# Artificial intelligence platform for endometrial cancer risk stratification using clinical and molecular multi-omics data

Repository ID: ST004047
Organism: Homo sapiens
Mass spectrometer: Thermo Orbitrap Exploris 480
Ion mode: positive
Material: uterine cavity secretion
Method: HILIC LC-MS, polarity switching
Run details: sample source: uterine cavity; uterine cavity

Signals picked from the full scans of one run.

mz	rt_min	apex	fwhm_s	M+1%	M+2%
384.311	3.38	5.3e5	5	-	-
365.134	3.38	5.2e5	11	-	-
922.631	3.38	5.1e5	3	-	-
805.613	3.38	4.4e5	15	-	-
482.262	3.38	4.2e5	9	-	-
604.312	3.38	4.1e5	11	-	-
368.228	3.38	3.9e5	6	-	-
161.071	3.40	1.1e6	28	-	-
757.622	3.40	9.5e5	5	-	-
622.407	3.40	9.5e5	15	-	-
785.653	3.40	8.5e5	5	-	-
155.081	3.40	6.2e5	8	-	-
111.092	3.40	5.2e5	15	-	-
245.186	3.40	5.1e5	11	-	-
476.254	3.40	4.6e5	13	-	-
309.049	3.40	4.5e5	6	-	-
781.622	3.40	4.0e5	5	-	-
202.180	3.41	9.4e5	10	-	-
186.113	3.41	8.3e5	13	-	-
424.363	3.41	6.5e5	9	-	-
524.423	3.41	4.7e5	4	-	-
503.315	3.41	4.5e5	6	-	-
649.519	3.41	4.5e5	5	-	-
142.086	3.41	4.3e5	7	-	-
556.858	3.41	4.3e5	6	-	-
529.381	3.41	4.2e5	9	-	-
237.196	3.41	4.2e5	17	-	-
392.280	3.42	2.1e6	5	26	-
300.156	3.42	1.3e6	7	-	-
887.568	3.42	7.4e5	3	-	-
130.050	3.42	6.3e5	17	-	-
862.549	3.42	5.8e5	28	-	-
87.044	3.42	5.2e5	9	-	-
464.385	3.42	4.7e5	5	-	-
511.357	3.42	4.6e5	3	-	-
485.356	3.42	4.0e5	21	-	-
751.573	3.43	1.2e6	5	54	-
303.174	3.43	9.6e5	6	-	-
146.118	3.43	8.6e5	6	-	-
767.544	3.43	6.8e5	5	67	-
